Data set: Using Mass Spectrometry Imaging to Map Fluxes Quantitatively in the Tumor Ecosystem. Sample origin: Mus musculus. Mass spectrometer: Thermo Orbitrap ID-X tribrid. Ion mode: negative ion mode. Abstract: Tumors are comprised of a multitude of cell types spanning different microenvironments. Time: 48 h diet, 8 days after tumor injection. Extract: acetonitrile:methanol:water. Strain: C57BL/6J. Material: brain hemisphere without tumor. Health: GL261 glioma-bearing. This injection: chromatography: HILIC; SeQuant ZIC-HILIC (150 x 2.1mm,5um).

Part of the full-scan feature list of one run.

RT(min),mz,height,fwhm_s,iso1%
0.69,834.528,1.1e7,7,50
0.69,416.761,2.0e6,7,54
0.69,885.548,1.1e6,7,58
0.69,788.544,1.1e6,5,39
0.69,888.559,5.1e5,5,41
0.69,888.624,5.1e5,5,67
0.69,786.529,4.2e5,7,58
0.69,810.529,3.4e5,5,55
0.69,838.560,3.4e5,5,57
0.69,92.726,2.5e5,7,-
0.69,806.546,2.3e5,7,56
0.69,884.535,2.2e5,5,-
0.69,883.532,2.2e5,7,-
0.69,393.769,1.9e5,7,70
0.69,857.518,1.9e5,7,53
0.69,832.514,1.6e5,9,61
0.69,860.528,1.6e5,7,31
0.69,749.493,1.6e5,5,45
0.69,748.485,1.5e5,7,70
0.69,473.283,1.3e5,7,39
0.69,760.486,1.3e5,5,65
0.69,821.546,1.2e5,9,-
0.69,735.478,1.1e5,5,-
0.69,392.761,1.1e5,7,-
0.69,418.776,1.0e5,7,58
0.69,404.760,1.0e5,7,-
0.69,753.538,9.5e4,7,32
0.69,738.499,9.5e4,5,102
0.69,772.486,9.0e4,7,79
0.69,800.542,8.9e4,9,-
0.69,797.534,8.4e4,7,-
0.69,747.479,7.5e4,5,68
0.69,760.513,7.2e4,5,-
0.69,750.526,7.2e4,7,-
0.69,737.491,7.2e4,5,72
0.69,723.478,6.7e4,7,-
0.69,784.484,6.7e4,5,79
0.69,673.481,6.4e4,7,-
0.69,103.039,5.6e4,15,-
0.69,894.582,5.3e4,13,-
0.69,339.199,5.2e4,9,-
0.69,845.565,4.7e4,12,-
0.72,283.264,1.5e7,10,21
0.72,327.233,7.6e6,8,23
0.72,331.264,4.9e5,10,30
0.72,305.248,3.7e5,10,27
0.72,309.280,2.4e5,8,24
0.72,329.248,2.1e5,8,28
0.72,293.298,2.0e5,8,-
0.72,173.496,2.0e5,10,-
0.72,329.269,1.9e5,8,23
0.72,333.271,1.8e5,8,13
0.72,303.223,1.7e5,10,-
0.72,297.311,1.6e5,10,-
0.72,291.291,1.6e5,8,-
0.72,294.301,1.6e5,8,-
0.72,292.295,1.5e5,8,-
0.72,307.255,1.2e5,8,-
0.72,293.167,1.1e5,8,-
0.72,287.278,1.1e5,10,-
0.72,299.318,1.1e5,8,33
0.72,92.726,1.1e5,9,-
0.72,296.308,1.1e5,10,-
0.72,307.264,1.1e5,10,27
0.72,311.168,1.1e5,10,-
0.72,882.526,1.1e5,7,-
0.72,325.184,1.0e5,10,-
0.72,289.285,9.2e4,10,-
0.72,298.315,8.8e4,8,-
0.72,878.498,8.1e4,7,76
0.72,842.554,8.0e4,15,74
0.72,92.838,7.9e4,7,-
0.72,303.220,7.4e4,8,-
0.72,284.258,7.1e4,12,-
0.72,265.148,7.0e4,7,-
0.72,92.837,6.9e4,7,-
0.72,297.153,5.8e4,10,-
0.72,267.233,5.0e4,14,-
0.72,239.067,4.5e4,8,-
0.72,309.271,4.5e4,10,-
0.72,70.816,4.3e4,10,-
0.72,311.295,3.9e4,7,-
0.72,349.238,3.9e4,7,-
0.74,303.233,2.4e7,10,21
0.74,255.233,1.3e7,10,18
0.74,281.249,9.2e6,10,21
0.74,279.233,2.4e6,10,17
0.74,253.218,1.2e6,8,16
0.74,283.260,8.9e5,10,20
0.74,267.273,5.5e5,10,-
0.74,265.267,5.4e5,8,-
0.74,263.260,5.3e5,10,-
0.74,269.280,4.0e5,8,28
0.74,261.253,3.9e5,10,-
0.74,239.129,3.7e5,8,11
0.74,266.270,3.5e5,10,-
0.74,259.247,3.5e5,10,-
0.74,264.263,3.5e5,10,-
0.74,262.257,3.4e5,10,-
0.74,171.138,2.9e5,5,-
0.74,260.250,2.8e5,12,-
0.74,277.218,2.8e5,8,20
0.74,258.243,2.8e5,10,-
0.74,293.170,2.8e5,7,-
0.74,195.139,2.6e5,5,9
0.74,268.277,2.5e5,10,-
0.74,199.170,2.3e5,10,-
0.74,313.238,2.1e5,8,24
0.74,295.304,1.9e5,10,-
0.74,301.217,1.6e5,10,-
0.74,269.249,1.4e5,10,20
0.74,271.287,1.4e5,8,-
0.74,301.238,1.2e5,8,-
0.74,284.260,1.1e5,10,-
0.74,290.288,1.0e5,10,-
0.74,295.296,9.4e4,8,-
0.74,293.289,9.0e4,10,-
0.74,288.281,8.3e4,8,-
0.74,251.202,8.3e4,8,-
0.74,241.217,7.8e4,10,-
0.74,75.808,6.9e4,10,-
0.74,289.276,6.8e4,7,-
0.74,297.243,5.2e4,8,-
0.74,764.523,5.2e4,12,-
0.74,297.302,5.2e4,10,-
0.74,294.292,5.1e4,8,-
0.74,607.472,4.6e4,7,-
0.74,292.286,4.5e4,7,-
0.74,296.299,3.8e4,8,-
0.74,288.272,3.8e4,7,-
0.77,293.176,9.6e6,8,17
0.77,236.106,1.2e6,10,12
0.77,221.155,8.5e5,10,14
0.77,227.202,3.0e5,10,24
0.77,790.540,2.6e5,10,55
0.77,213.186,2.4e5,8,14
0.77,766.539,1.9e5,8,51
0.77,747.517,1.8e5,10,53
0.77,746.513,1.8e5,8,-
0.77,220.147,1.7e5,10,-
0.77,774.543,1.5e5,8,56
0.77,294.174,1.4e5,7,-
0.77,772.528,1.2e5,7,40
0.77,750.544,1.1e5,8,51
0.77,309.171,1.0e5,8,-
0.77,225.186,1.0e5,8,-
0.77,253.214,9.7e4,10,-
0.77,762.506,9.3e4,10,46
0.77,249.186,8.2e4,8,-
0.77,239.165,7.4e4,8,-
0.77,722.513,6.5e4,8,38
0.77,291.282,6.1e4,8,-
0.77,793.549,5.8e4,8,-
0.77,765.517,5.8e4,8,-
0.77,223.170,5.2e4,8,-
0.77,241.181,4.9e4,8,-
0.77,778.575,3.8e4,7,-
0.77,143.107,3.7e4,12,-
0.80,171.139,1.4e6,7,12
0.80,185.155,1.4e5,8,-
0.80,285.222,1.0e5,8,-
0.80,213.150,7.6e4,10,-
0.80,157.120,7.1e4,13,-
0.80,794.554,6.6e4,10,71
0.80,200.174,6.2e4,8,-
0.80,169.123,6.2e4,7,-
0.80,568.268,5.9e4,8,-
0.80,726.543,5.2e4,7,-
0.80,187.134,4.9e4,13,-
0.80,866.551,4.4e4,15,77
0.80,197.155,4.2e4,8,-
0.80,848.601,3.8e4,7,81
0.80,351.217,3.8e4,7,-
0.83,157.122,6.0e5,8,-
0.83,820.570,2.8e5,12,48
0.83,173.494,8.9e4,15,-
0.83,171.137,8.5e4,8,-
0.83,171.102,7.6e4,8,-
0.83,870.586,7.4e4,7,64
0.83,173.118,5.7e4,8,-
0.83,804.577,5.4e4,7,37
0.83,823.581,4.9e4,7,55
0.83,619.288,3.9e4,8,-
0.85,103.040,4.8e5,17,-
0.85,76.970,1.6e5,19,-
0.85,205.160,6.8e4,12,20
0.85,185.118,4.7e4,8,-
0.88,129.092,2.8e5,5,6
0.88,171.103,1.9e5,7,11
0.88,112.985,6.7e4,7,-
0.88,188.075,4.2e4,7,-
0.88,242.176,3.9e4,7,-
0.94,103.040,5.8e5,10,3
0.94,91.022,2.2e5,35,-
0.94,76.970,2.0e5,12,-
0.94,174.059,2.0e5,5,8
0.94,112.986,2.0e5,8,-
0.94,173.118,8.9e4,7,-
0.94,183.103,6.6e4,5,-
0.94,243.045,6.0e4,7,-
0.94,189.113,4.8e4,8,-
0.97,187.098,7.9e5,7,4
0.97,157.087,1.1e5,8,8
0.97,147.085,7.8e4,5,-
0.97,191.129,5.8e4,7,-
0.97,524.278,5.3e4,12,37
0.97,173.082,4.7e4,5,-
0.99,482.254,6.2e4,10,49
0.99,582.341,4.9e4,10,32
1.02,103.040,5.2e5,7,3
1.02,556.325,1.5e5,9,27
1.02,103.039,9.1e4,7,-
1.02,94.980,7.8e4,9,-
1.02,76.969,3.9e4,9,-
1.05,185.082,5.7e4,5,-
1.08,104.043,9.9e4,7,-
1.08,101.024,6.3e4,7,-
1.11,166.054,5.4e4,26,6
1.14,76.970,1.0e5,6,-
1.17,89.024,9.4e4,6,-
1.20,75.009,3.9e5,6,1
1.20,75.008,5.3e4,6,7
1.23,103.040,1.8e5,11,-
1.23,90.028,1.4e5,7,-
1.29,116.928,4.9e4,15,-
1.33,89.025,4.5e5,13,-
1.36,94.981,4.2e5,11,0
1.39,75.009,6.2e5,15,-
1.39,75.008,9.3e4,15,-
1.48,91.022,1.2e5,13,-
1.48,89.024,9.0e4,13,-
1.51,76.970,1.6e5,30,-
1.51,115.004,8.8e4,17,4
1.54,91.031,1.5e5,9,-
1.54,112.985,4.5e4,8,-
1.58,91.022,1.5e5,9,2
1.58,94.980,8.6e4,19,-
1.61,89.024,8.7e5,11,-
1.61,94.981,4.6e5,26,-
1.61,116.928,1.9e5,11,-
1.64,99.926,5.4e4,9,-
1.67,91.031,1.6e5,8,-
1.73,91.031,1.6e5,9,-
1.76,116.928,3.4e5,11,-
1.76,90.027,5.0e4,30,12
1.80,89.024,1.9e5,11,6
1.80,83.025,1.9e5,5,-
1.80,112.986,8.8e4,15,2
1.80,99.926,6.6e4,9,-
1.80,556.326,5.0e4,7,24
1.80,237.125,4.1e4,7,10
1.83,90.028,4.2e5,28,-
1.83,92.034,3.1e5,7,-
1.83,91.031,2.5e5,7,-
1.83,121.029,1.8e5,5,7
1.86,103.040,1.5e6,5,4
1.86,89.024,1.7e5,7,7
1.86,76.970,1.4e5,11,-
1.86,219.015,5.5e4,5,-
1.86,205.035,4.0e4,7,-
1.89,92.034,7.3e5,7,-
1.89,482.254,1.5e5,7,-
1.95,218.104,2.1e5,9,7
1.95,166.018,6.3e4,7,19
1.95,181.051,4.3e4,13,-
1.98,89.025,2.6e6,7,0
1.98,89.024,3.6e5,7,-
2.01,92.033,1.2e5,7,-
2.01,190.052,6.2e4,6,-
2.04,90.028,1.1e6,7,-
2.10,92.034,2.1e6,16,0
2.10,190.052,1.3e5,11,20
2.13,89.024,5.5e6,11,-
2.13,90.028,1.7e6,11,9
2.13,91.031,1.2e6,16,1
2.13,89.024,7.6e5,9,-
2.13,187.042,2.2e5,16,-
2.13,189.049,7.4e4,16,-
2.25,111.020,6.6e4,7,-
2.28,94.980,8.0e4,9,-
2.28,103.039,5.5e4,7,-
2.31,76.970,1.8e5,11,-
2.34,134.047,1.3e5,8,10
2.34,152.002,3.9e4,8,-
2.37,89.025,1.1e6,19,-
2.37,92.034,2.9e5,10,-
2.37,91.031,2.1e5,15,-
2.40,89.025,7.3e5,6,-
2.40,90.028,2.1e5,8,-
2.40,94.980,1.1e5,9,-
2.40,103.039,5.1e4,18,-
2.44,94.981,6.0e5,9,-
2.44,90.028,1.9e5,8,-
2.47,91.022,1.3e5,26,-
2.47,136.053,5.7e4,23,-
2.47,129.019,4.7e4,11,4
2.53,134.045,2.0e5,7,-
2.56,94.981,6.2e5,20,-
2.56,135.050,4.8e5,7,-
2.56,76.970,2.3e5,15,-
2.56,137.057,1.3e5,7,-
2.56,107.036,7.9e4,11,-
2.59,116.929,4.2e4,22,-
2.65,134.047,3.9e6,16,15
2.65,76.970,2.6e5,9,-
2.65,137.057,1.9e5,11,3
2.65,91.022,1.5e5,31,3
2.65,107.036,1.3e5,12,11
2.65,266.090,9.6e4,12,14
2.65,138.061,7.4e4,14,18
2.65,135.044,6.6e4,11,11
2.65,533.187,6.5e4,14,35
2.65,538.204,5.8e4,14,39
2.65,191.020,4.4e4,9,8
2.65,92.026,4.0e4,18,-
2.65,312.095,3.9e4,16,16
2.71,94.980,1.1e5,12,1
2.74,124.991,1.6e5,4,-
2.77,94.981,6.1e5,7,-
2.77,129.019,7.2e4,31,6
2.77,79.957,6.9e4,7,-
2.77,128.035,6.2e4,7,-
2.77,191.020,5.1e4,13,-
2.86,124.991,5.1e5,11,2
2.86,103.040,2.9e5,22,4
2.89,79.957,1.1e5,13,-
2.92,129.039,4.2e4,13,-
2.92,130.042,4.0e4,15,-
2.95,128.035,9.0e4,17,5
2.95,133.052,3.9e4,21,-
2.98,94.981,6.7e5,11,-
3.02,103.040,2.8e5,10,-
3.02,166.054,4.5e4,26,-
3.05,91.022,1.4e5,6,-
3.08,75.009,1.9e5,8,-
3.08,111.020,1.3e5,8,-
3.17,111.020,3.1e5,11,2
3.20,135.031,4.2e5,6,1
3.20,243.062,1.7e5,17,11
3.20,114.030,8.7e4,15,-
3.20,92.025,7.8e4,6,-
3.20,112.023,6.8e4,11,9
3.20,115.033,5.7e4,13,-
3.23,75.009,3.9e5,11,2
3.23,111.020,2.9e5,20,3
3.23,171.066,1.1e5,11,7
3.23,75.008,5.3e4,11,-
3.27,92.025,1.5e5,9,10
3.27,80.916,7.8e4,5,-
3.30,91.022,1.4e5,20,12
3.30,136.034,1.4e5,13,7
3.30,137.038,8.7e4,13,-
3.30,138.041,4.6e4,9,-
3.36,80.917,2.3e5,7,-
3.36,78.919,2.1e5,9,-
3.36,189.079,4.9e4,9,-
3.39,94.980,6.1e5,15,-
3.39,116.928,4.4e4,20,-
3.42,190.082,4.2e4,9,-
3.45,189.079,4.2e4,10,-
3.48,91.022,1.4e5,17,-
3.48,164.071,4.6e4,8,-
3.51,103.040,3.1e5,28,-
3.58,76.969,4.2e4,41,-
3.64,103.040,3.2e5,27,4
3.64,164.072,2.8e5,11,10
3.64,92.035,3.9e4,54,-
3.67,129.019,8.2e4,57,-
3.70,94.981,6.3e5,38,-
3.70,89.024,1.3e5,15,-
3.70,116.928,6.0e4,19,-
3.77,166.054,5.8e4,54,-
3.77,194.906,5.2e4,19,-
3.80,254.015,8.8e4,25,-
3.80,191.020,4.2e4,13,-
3.86,151.026,1.6e5,10,6
3.90,708.348,1.3e5,13,113
3.93,152.029,5.0e4,10,-
3.96,130.087,1.3e5,11,-
4.02,208.986,3.8e4,9,-
4.08,130.087,4.3e5,11,6
4.08,91.022,1.2e5,16,8
4.08,708.351,5.4e4,11,-
4.08,136.892,5.2e4,7,-
4.11,94.981,4.8e5,11,-
4.11,228.993,2.2e5,9,-
4.11,152.996,5.5e4,24,10
4.11,272.086,5.5e4,14,23
4.11,267.067,3.8e4,12,-
4.14,267.074,1.7e6,12,21
4.14,272.090,7.7e5,12,27
4.14,270.084,2.9e5,12,-
4.14,271.087,2.5e5,12,-
4.14,89.024,1.2e5,24,-
4.14,129.019,6.9e4,5,-
4.14,275.100,6.5e4,12,-
4.17,94.981,5.4e5,12,-
4.17,103.040,3.0e5,11,-
4.17,76.970,2.1e5,22,-
4.17,134.895,1.9e5,23,-
